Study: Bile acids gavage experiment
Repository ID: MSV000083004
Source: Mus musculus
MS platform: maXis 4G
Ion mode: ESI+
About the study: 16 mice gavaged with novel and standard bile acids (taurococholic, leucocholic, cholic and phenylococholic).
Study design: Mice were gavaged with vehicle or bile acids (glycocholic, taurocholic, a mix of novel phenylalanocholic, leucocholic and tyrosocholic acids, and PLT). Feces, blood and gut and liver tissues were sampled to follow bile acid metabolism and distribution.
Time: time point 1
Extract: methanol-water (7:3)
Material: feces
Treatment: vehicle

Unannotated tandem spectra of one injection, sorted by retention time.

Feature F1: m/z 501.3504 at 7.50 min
109.0833 5
145.1057 4
159.1109 4
163.0817 6
167.1845 4
179.1457 4
180.0695 4
195.1029 4
208.0644 7
239.0681 5
301.1929 4
337.2683 5
338.2717 5
398.3533 4
419.1899 4
463.2698 4
499.3274 10
501.3557 100

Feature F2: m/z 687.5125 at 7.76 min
333.2379 100
334.2414 18
335.2462 3
377.2632 51
378.2687 13

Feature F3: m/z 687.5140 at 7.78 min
89.0650 3
119.0896 2
184.0783 3
264.9601 3
291.1471 2
333.2392 100
334.2412 24
377.2651 25
378.2691 9

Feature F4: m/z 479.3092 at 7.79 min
135.1211 4
141.0205 3
173.1320 5
175.1118 4
175.1419 3
187.0382 9
189.1306 3
236.0992 3
247.1674 3
275.1928 4
315.2332 3
317.1318 3
327.1954 18
328.2019 7
357.2782 8
395.2541 16
461.2967 3
479.3107 100

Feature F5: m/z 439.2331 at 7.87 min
84.9531 4
107.0914 7
135.1205 6
141.0630 5
147.1173 4
159.1197 5
165.0952 7
206.1123 5
209.0818 6
217.0784 5
281.1422 4
319.1935 22
320.1984 6
337.2024 100
338.2038 19
339.2156 6
355.2171 19
356.2212 5

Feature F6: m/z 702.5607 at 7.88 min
177.1129 2
184.0730 4
309.2368 2
339.2866 4
346.2697 3
347.1939 3
348.2864 100
349.2908 19
350.2935 3
377.2647 35
378.2706 13

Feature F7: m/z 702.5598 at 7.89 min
131.0721 2
147.1060 2
177.1174 3
179.1074 3
184.0685 4
191.1275 3
279.2339 2
347.1886 5
348.2819 100
349.2343 2
349.2920 14
350.2883 8
375.2877 3
377.2593 33
378.2681 11
379.1640 2
699.4706 3

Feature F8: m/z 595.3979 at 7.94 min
245.0998 2
317.1280 2
317.1750 88
318.1820 13
319.1882 2
319.2432 2
335.1869 100
336.1900 19
337.1852 4
353.1913 3
358.2018 2
462.2642 2

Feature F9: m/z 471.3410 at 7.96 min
98.9915 4
103.0580 5
109.1056 6
118.0794 4
147.0788 4
147.1178 4
163.1145 5
164.1525 5
191.0483 4
195.0978 5
234.1586 4
237.1357 4
262.1656 4
265.1071 4
318.1706 5
321.2766 45
322.2750 15
471.3410 100

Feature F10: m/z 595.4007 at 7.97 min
123.1246 5
161.1314 5
180.1056 5
201.1263 5
217.0853 5
227.1450 5
283.2576 5
301.1592 5
301.2020 6
317.1771 62
318.1778 17
323.1557 6
323.1806 8
335.1885 100
336.1857 13
462.2642 11
463.2694 5
464.2594 7

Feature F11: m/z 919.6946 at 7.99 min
270.9738 2
469.3181 2
470.2752 2
470.3376 29
471.3414 100
472.3468 34
473.3564 6
917.6785 2

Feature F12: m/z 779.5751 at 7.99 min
89.0635 3
133.0956 3
137.1349 3
147.1026 3
177.1104 3
184.0743 4
192.1339 3
331.2205 41
332.2249 11
333.2224 2
335.2540 4
463.2765 4
467.2665 3
470.3309 4
471.3402 100
472.3417 16
473.3469 4
599.4942 3

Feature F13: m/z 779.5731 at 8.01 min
102.0740 6
147.1046 6
191.1240 11
193.1285 5
203.1211 6
249.1633 8
331.2220 46
332.2289 12
335.2527 19
424.2440 5
463.2769 11
464.2919 6
465.3416 5
471.3388 100
472.3414 21
473.3467 8
631.2729 6
716.5478 5

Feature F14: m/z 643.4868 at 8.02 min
331.2226 100
332.2276 17
333.2308 4
335.2532 26
543.2587 2

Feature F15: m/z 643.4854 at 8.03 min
95.0874 2
109.1022 4
149.1015 2
259.1211 2
275.1921 2
323.2770 2
331.1714 2
331.2230 100
332.2247 28
333.2333 7
334.2322 2
335.2534 48
337.2615 3
363.2505 3
442.3417 2
466.3686 2
522.2640 2
641.3990 3

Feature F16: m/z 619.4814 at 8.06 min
113.1009 5
307.2221 100
308.2239 20
309.2281 5
311.2120 12
312.2119 9
331.2246 21
332.2188 10
333.2343 19
335.2594 11
336.2554 5
352.2584 6
413.9740 6
477.9927 6
484.2462 7
485.2632 8
487.2580 5
539.9989 20

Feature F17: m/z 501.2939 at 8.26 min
109.0676 6
110.0995 7
164.1540 5
184.8882 5
208.0838 6
210.0437 5
223.0917 5
233.1059 5
253.0415 5
300.8907 6
301.1635 5
339.2203 6
350.1718 5
367.1856 5
416.3957 5
499.3365 6
499.3725 6
501.2951 100

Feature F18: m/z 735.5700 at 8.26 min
133.0885 4
147.1041 2
177.1152 3
184.0750 47
185.0783 4
377.2673 9
379.2068 2
379.2805 100
380.2843 27
381.2919 4

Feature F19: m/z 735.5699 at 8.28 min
86.1012 3
89.0634 3
101.0648 2
129.0914 3
133.0894 4
143.1063 2
161.1170 3
177.1117 4
184.0743 57
205.1423 4
377.2640 5
378.2678 2
379.2272 2
379.2791 100
380.2852 19
381.2824 3

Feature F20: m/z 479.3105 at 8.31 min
105.0735 4
111.1176 5
121.1060 5
123.1237 7
135.1208 8
137.1015 9
140.1078 5
149.0993 4
153.0922 5
165.0929 100
166.0940 12
179.0717 6
249.1454 5
477.2939 4
479.3142 12

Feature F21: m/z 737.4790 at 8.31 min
89.0632 8
103.0793 4
133.0910 10
147.1031 10
159.1369 5
177.1134 4
184.0730 100
185.0746 7
186.0800 4
191.1293 13
235.1529 5
249.1714 5
257.1400 6
343.1918 4
379.2855 5
459.3506 6
734.5577 5
737.4785 10

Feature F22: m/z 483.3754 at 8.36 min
97.1064 5
121.0614 5
123.0433 6
133.1011 5
165.0912 6
186.1562 5
193.0862 5
256.2645 6
261.1876 6
269.0602 5
321.2697 8
337.2001 5
453.3660 13
481.2007 5
481.2508 6
481.3063 6
481.3494 9
483.3792 100

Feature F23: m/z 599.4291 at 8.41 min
103.0213 7
123.0880 7
126.0261 8
133.1036 12
155.0966 7
199.1502 7
208.0605 11
217.1625 11
303.1639 10
319.1873 20
319.2194 8
325.2072 15
337.1609 8
337.2043 100
338.2127 18
355.2140 21
464.2756 7
597.3714 8

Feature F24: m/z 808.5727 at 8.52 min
86.1030 19
101.0630 18
103.0788 9
133.0888 31
145.1254 26
147.1046 21
159.1410 14
175.0928 9
177.0564 9
177.1116 17
178.1143 9
184.0755 100
191.1320 28
205.1373 15
343.1632 9
367.2360 9
442.7888 9
808.5790 15

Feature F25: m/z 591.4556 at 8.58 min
105.0667 7
121.0667 8
123.1122 6
148.0030 9
159.1167 10
166.1079 6
175.1150 7
194.0833 6
205.1458 6
209.1251 6
293.2075 24
295.2233 6
321.2365 26
322.2322 6
335.2751 6
431.2931 7
493.1204 6
591.4551 100

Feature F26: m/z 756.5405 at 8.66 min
89.0652 8
103.0792 11
133.0890 33
146.9675 6
147.1020 22
158.0929 6
161.1238 6
177.1171 13
184.0747 100
191.1279 21
199.0949 8
205.1430 12
213.1097 7
221.1423 6
235.1516 9
271.1569 6
337.2617 7
441.3265 9

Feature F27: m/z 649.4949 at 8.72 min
103.0793 7
147.1021 7
161.1184 9
187.1195 8
197.0832 7
204.1774 6
238.1453 10
256.1190 8
329.1902 7
333.2367 11
337.2307 49
351.2531 16
359.1992 12
413.2777 7
417.3111 7
502.3033 8
647.4812 92
649.4963 100

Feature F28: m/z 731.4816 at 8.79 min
89.0633 9
103.0780 9
133.0890 18
145.1250 6
147.1040 16
177.1119 17
184.0769 100
191.1283 11
199.0931 6
205.1391 6
249.1712 5
257.1338 7
306.2782 10
307.2166 5
331.1497 4
339.2880 5
359.1980 6
679.4231 5

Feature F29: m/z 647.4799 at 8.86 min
147.1025 9
159.1426 5
177.1129 7
179.1150 6
181.0889 6
333.2384 9
337.2344 100
338.2273 17
339.2395 7
365.2438 5
367.2452 12
381.1642 5
509.2894 7
526.2466 5
610.4473 6
626.4380 6
644.4649 5
645.4633 23

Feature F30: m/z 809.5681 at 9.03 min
101.0649 6
103.0799 5
133.0894 13
147.1016 20
159.1370 6
161.1169 5
177.1128 18
184.0738 100
191.1291 15
194.1214 5
205.1451 8
208.0038 6
213.1091 8
235.1534 5
249.1701 8
263.1926 5
405.2422 4
749.4962 5

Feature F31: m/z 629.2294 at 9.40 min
115.0722 6
117.0942 11
177.1176 6
220.1438 6
223.0591 7
226.2267 6
252.1269 7
317.1365 8
329.1993 7
331.0994 100
332.1012 10
333.1194 6
343.1008 26
344.0997 7
359.0336 6
387.2364 6
561.3680 6
627.4460 7

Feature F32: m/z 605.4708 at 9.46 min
94.0775 2
119.0878 1
133.0889 2
177.1143 2
191.0738 1
240.9178 2
307.1758 4
307.2222 49
308.2294 7
309.1209 4
321.2376 24
322.2391 6
323.2547 2
327.1523 2
422.7800 2
426.7545 2
544.4432 2
605.4730 100

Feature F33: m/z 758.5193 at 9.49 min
103.0795 10
133.0896 28
145.1228 9
147.1062 19
165.1013 10
175.1303 13
177.1115 29
180.1073 11
184.0743 100
185.0819 10
186.1245 10
191.1284 41
193.1304 10
205.1455 12
213.1122 11
331.2215 9
756.5482 11
758.5093 12

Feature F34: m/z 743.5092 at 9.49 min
89.0618 21
103.0776 15
115.0821 20
117.0956 15
133.0886 100
134.0924 17
147.1048 41
159.1349 21
177.1118 40
184.0754 50
191.1310 58
203.1647 18
205.1440 43
213.1093 22
215.1404 21
249.1710 30
605.5461 58
606.5578 24

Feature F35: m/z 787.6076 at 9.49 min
89.0656 8
133.0895 17
145.1228 6
147.1042 20
159.1376 6
177.1101 20
184.0740 100
186.1255 9
191.1278 28
199.0949 7
205.1468 10
206.1515 6
213.1116 16
235.1556 16
239.1508 6
243.1224 8
293.1899 7
605.5523 7

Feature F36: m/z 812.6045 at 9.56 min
103.0794 8
117.0935 8
129.0946 10
133.0890 13
147.1051 16
159.1405 12
161.1209 14
177.1158 16
184.0747 100
191.1293 25
203.1636 7
205.1449 12
213.1106 9
215.1483 7
222.1591 8
249.1675 7
808.5889 7
812.6165 19

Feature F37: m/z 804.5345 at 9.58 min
117.0962 8
133.0884 32
143.1092 6
147.1023 23
159.1435 9
177.1156 21
180.1088 7
191.1296 19
205.1440 21
215.1485 8
217.1800 6
221.1428 7
233.1752 6
246.1446 6
249.1584 6
266.1765 6
413.2641 100
414.2660 16

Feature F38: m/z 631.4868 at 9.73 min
135.0045 16
158.9651 8
222.1505 4
226.9611 11
293.1465 4
321.2383 45
322.2446 17
323.2577 5
333.2390 100
334.2214 9
334.2444 11
407.2279 5
411.1740 4
493.2809 4
516.8076 4
556.3653 5
612.4894 4
629.4551 6

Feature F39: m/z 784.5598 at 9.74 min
89.0674 15
129.0913 15
133.0884 44
147.1024 39
161.1190 22
175.1344 19
177.1155 46
179.1174 15
180.1093 18
184.0732 100
186.1206 20
191.1277 33
205.1424 29
213.1102 28
215.1460 37
227.1264 18
273.1845 18
389.2508 14

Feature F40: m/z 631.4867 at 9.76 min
103.0792 6
123.0436 4
132.9887 5
157.1229 5
179.0704 6
195.0966 4
215.1715 5
226.9503 11
239.1188 4
314.9959 4
321.2379 48
324.2920 4
333.2368 100
334.2444 20
362.8465 4
422.8568 4
525.3260 5
631.4905 23

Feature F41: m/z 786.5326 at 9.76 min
117.0951 10
133.0885 28
143.1093 14
147.1043 20
175.1364 10
177.1140 30
184.0746 100
186.1257 11
189.1519 13
191.1294 21
205.1460 15
213.1078 15
215.1467 23
235.1530 10
244.1684 17
273.1896 11
415.2805 19
505.3289 12

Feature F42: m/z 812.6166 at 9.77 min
89.0654 13
103.0808 8
117.0925 7
133.0858 19
147.1040 27
151.0938 7
157.1217 11
159.1414 11
161.1197 11
177.1115 17
184.0742 100
191.1281 18
199.0907 8
205.1431 16
213.1107 8
233.1775 7
260.1599 7
812.6157 12

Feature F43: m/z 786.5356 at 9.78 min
103.0792 31
117.0956 20
129.0926 12
133.0886 50
145.1253 17
147.1045 20
159.1398 18
175.1324 13
177.1148 26
184.0743 100
186.1292 23
191.1295 29
205.1426 15
215.1450 27
233.1742 12
244.1669 20
447.2889 17
786.5474 36

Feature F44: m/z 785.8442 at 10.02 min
89.0639 33
103.0779 28
133.0880 18
147.1052 18
159.1403 19
177.1140 38
184.0743 100
186.1242 15
191.1265 29
206.1405 22
208.1412 15
213.1108 18
223.1411 24
232.9092 19
244.1646 16
579.3819 20
783.4669 15
783.6018 15

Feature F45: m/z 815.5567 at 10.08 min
133.0863 40
145.1245 25
147.1033 27
157.1068 18
175.1314 31
177.1147 26
184.0738 100
186.1238 64
191.1252 25
203.1662 20
205.1448 26
215.1411 26
244.1709 25
273.1877 20
447.2882 30
505.3377 20
813.6194 21
815.5566 92

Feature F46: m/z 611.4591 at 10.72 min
123.0464 15
132.9886 8
135.0055 39
137.0132 6
137.0647 9
158.9703 13
169.0446 6
172.9955 7
200.9548 9
202.9962 7
226.9546 15
263.0891 6
267.1202 6
270.9782 31
283.2628 14
309.1697 10
311.1763 6
611.4645 100

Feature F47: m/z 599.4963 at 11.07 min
123.0464 8
135.0069 12
158.9636 15
174.9933 5
175.0340 5
176.0658 7
181.0895 10
191.0320 8
223.1280 6
235.1262 6
270.9744 10
275.1761 7
280.9224 6
296.1556 5
347.2170 6
544.4167 5
597.4735 10
599.5025 100

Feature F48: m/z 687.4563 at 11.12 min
157.1250 12
186.1257 8
191.1284 12
197.1167 11
226.9509 12
253.1180 6
270.9778 8
327.1869 6
371.2319 6
397.1726 6
520.3321 6
617.4479 10
618.4639 8
684.5864 6
685.3729 11
685.4397 100
685.5315 6
685.5822 10

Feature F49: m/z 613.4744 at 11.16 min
97.1077 2
123.0601 2
135.0056 9
161.0171 3
179.1074 2
193.0873 4
200.9557 2
205.0980 2
223.0909 2
226.9535 2
247.2371 2
270.9782 6
283.2672 7
298.1432 2
331.2227 2
369.1850 2
611.4968 3
613.4827 100

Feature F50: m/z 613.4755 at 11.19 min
135.0060 3
158.9648 1
195.1017 1
205.0396 1
226.9485 1
237.1069 1
287.0597 1
295.1497 1
299.1545 1
309.1689 1
325.1712 1
325.2054 1
333.2394 1
343.2222 1
409.1602 1
611.4797 1
613.4793 100

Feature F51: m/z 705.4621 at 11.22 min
132.1062 9
147.0040 7
158.9668 7
189.1349 6
194.1447 6
226.9512 59
237.1096 13
253.1414 6
255.0285 7
266.1714 7
298.9755 10
301.0645 7
362.9215 27
637.4141 10
637.4785 100
638.4796 54
639.4995 19
703.4055 7

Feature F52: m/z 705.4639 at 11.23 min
117.0943 6
134.0783 7
137.0611 5
157.1220 8
215.1569 7
216.9190 6
226.9525 50
232.0408 6
233.1358 6
299.1748 5
362.9155 5
387.2323 5
430.9189 6
637.4808 100
638.4839 39
639.4839 9
691.4800 6
703.5739 9

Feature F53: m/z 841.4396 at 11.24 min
90.9841 8
158.9656 41
177.1169 7
179.1178 4
191.1287 5
198.9590 5
226.9521 100
228.9536 8
294.9378 5
319.1023 4
348.8847 4
362.9219 11
365.1021 4
430.9170 12
431.0957 5
566.0700 4
579.3719 4
619.1365 4

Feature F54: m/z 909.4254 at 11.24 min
121.1072 3
146.1290 4
157.1193 3
158.9660 13
201.1279 4
213.1140 3
226.9514 100
233.0505 3
236.1176 4
294.9371 14
300.9984 4
337.2375 4
362.9177 6
430.9091 5
431.9221 6
600.4616 3
637.4827 9
689.8162 3

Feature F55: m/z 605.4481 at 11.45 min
175.0360 11
181.0953 4
189.0551 5
200.9489 4
237.1117 6
240.9220 5
249.1105 4
325.2104 9
331.1433 8
333.1833 4
367.7208 6
432.2091 4
447.2951 5
603.4617 7
605.4509 100

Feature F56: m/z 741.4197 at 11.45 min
147.1062 4
181.0923 4
199.0957 5
215.0336 5
226.9498 10
231.0919 4
235.1408 4
270.9821 6
314.0168 8
315.1721 4
351.2742 5
369.2019 5
380.3002 5
399.0598 6
596.2662 4
605.4525 100
606.4501 37
607.4568 12

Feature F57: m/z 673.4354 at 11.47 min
89.0660 2
123.0436 5
137.0549 3
137.1333 3
195.1068 3
223.0909 3
237.0912 2
250.1720 2
253.1495 2
353.1931 2
403.2223 2
434.2616 3
558.1625 2
605.4516 100
606.4012 4
606.4545 35
607.4570 16
671.5881 2

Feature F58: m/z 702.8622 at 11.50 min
101.1013 8
158.9682 10
176.1268 6
181.0852 9
207.0980 10
216.1653 8
226.9513 100
270.9723 7
277.1670 6
294.9371 6
359.1945 7
362.9199 15
373.2247 6
384.2108 7
430.9135 12
491.2752 6
504.3385 6
699.6609 7

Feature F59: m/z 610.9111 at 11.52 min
123.0490 5
135.0091 9
183.1010 6
200.9551 7
226.9540 8
237.1529 4
270.9761 34
295.1646 5
307.1449 5
328.2656 7
348.8992 5
353.1418 5
404.9099 5
406.9456 13
429.2179 5
607.4623 5
608.4972 100
609.3340 6

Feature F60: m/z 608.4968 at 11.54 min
135.0050 23
137.0704 3
139.0368 3
200.9538 9
267.1572 3
270.0030 3
270.9797 10
283.2615 5
303.2202 3
306.2768 6
325.2019 3
328.2578 7
329.2641 3
331.2060 3
336.9235 4
605.4500 18
606.4581 9
608.5025 100

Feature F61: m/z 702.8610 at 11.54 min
117.0928 8
138.0365 7
152.0914 6
158.9631 10
192.1256 6
195.0974 7
220.1513 7
226.9514 100
255.1210 7
275.1602 6
277.0925 6
294.9359 13
311.1045 6
325.1259 7
362.9276 19
496.3368 7
616.2018 6
657.4808 8

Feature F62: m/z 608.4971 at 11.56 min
135.0069 11
179.0715 2
195.0980 2
200.9505 4
202.9975 3
207.1048 2
226.9538 4
237.1158 2
270.9807 7
303.2270 3
306.2765 6
307.2862 2
325.2108 2
328.2654 4
329.2737 2
605.4507 7
606.4540 6
608.4993 100

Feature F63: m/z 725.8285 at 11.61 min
77.0424 8
115.0775 10
117.0973 18
186.1357 9
226.9566 17
271.1485 8
293.1934 11
367.1758 9
389.2570 8
447.2897 11
479.2838 10
505.3441 13
563.3860 12
679.4604 14
685.4386 100
686.4418 42
687.4420 14
722.6076 8

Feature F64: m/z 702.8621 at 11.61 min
137.0562 8
139.0824 6
143.1086 7
147.0039 6
158.9673 14
170.9613 7
179.0698 8
197.1138 6
226.9514 100
231.0608 6
291.0311 6
324.2855 6
333.1642 6
362.9224 16
365.1104 8
438.7796 6
497.2967 6
657.4623 7

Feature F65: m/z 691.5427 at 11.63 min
135.0035 6
139.0731 6
143.1049 6
158.9651 10
176.0652 6
179.0753 8
209.1132 7
218.1153 6
226.9293 8
226.9544 15
257.0372 6
353.1618 7
359.1989 7
361.2729 13
405.2453 6
460.3203 8
563.4416 7
691.5483 100

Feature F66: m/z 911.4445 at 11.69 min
158.9663 20
159.1450 5
195.1021 9
226.9534 100
279.0791 5
294.9412 7
361.1476 4
362.9189 7
386.2479 5
437.2051 5
460.0207 6
502.9316 5
507.3224 5
639.5085 10
645.3734 5
709.5241 7

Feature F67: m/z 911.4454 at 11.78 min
132.9886 3
158.9675 12
191.1338 4
193.0773 2
226.9514 100
227.9528 12
251.1343 2
263.1274 2
264.2687 2
270.9819 3
291.1548 4
294.9404 7
319.1402 2
374.9612 2
402.0079 2
639.4942 3
842.6467 3
909.7177 4

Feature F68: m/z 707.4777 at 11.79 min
175.1352 3
215.0257 3
223.0985 3
226.9503 3
237.1127 3
253.1036 2
303.2259 2
337.2798 7
359.2521 9
394.1904 3
495.2553 2
551.3221 3
552.3321 2
607.3957 4
639.3999 3
639.4957 100
640.4993 56
641.5014 14

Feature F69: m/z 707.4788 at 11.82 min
303.2238 3
337.2777 4
338.2740 2
359.2503 5
639.4960 100
640.5004 43
641.5109 11

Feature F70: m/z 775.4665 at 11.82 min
90.9842 2
120.9928 2
145.1271 2
176.0681 3
177.1166 3
179.1198 3
182.0868 2
191.1248 3
249.1833 3
323.2891 2
329.1830 2
337.2775 4
639.4261 8
639.4952 100
639.6185 4
640.1349 2
640.5002 33
641.5022 11

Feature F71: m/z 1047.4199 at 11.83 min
89.0653 8
122.0639 5
137.0633 4
158.9660 7
159.1212 4
226.9518 100
227.9563 11
228.9584 7
260.1398 4
294.9404 16
295.1176 6
296.9953 5
362.9287 44
363.9356 6
365.0325 5
430.9167 22
490.2042 5
845.8347 4

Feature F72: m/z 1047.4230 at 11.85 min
106.9558 5
216.9213 6
226.9528 100
292.2175 4
294.9356 17
341.1658 5
362.9198 38
363.9344 4
385.1764 4
388.2700 4
430.9098 24
479.1824 4
505.0506 4
567.2865 4
573.4440 4
636.9388 4
821.2175 4
892.0964 4

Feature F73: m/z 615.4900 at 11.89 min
121.1048 5
135.0059 12
137.0564 4
169.0441 5
199.0479 5
221.1147 4
226.9477 7
251.1200 4
251.1573 4
254.9353 5
280.1215 4
283.1472 4
295.1485 9
361.2838 5
375.3150 5
482.2740 4
487.3621 5
615.4985 100

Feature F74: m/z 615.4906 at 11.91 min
137.0643 5
189.1253 4
211.0578 5
211.0994 6
231.0583 5
249.1120 5
252.1259 4
254.1508 5
273.0762 4
313.1507 6
343.2165 4
411.1999 4
423.1609 4
613.4907 7
615.4957 100
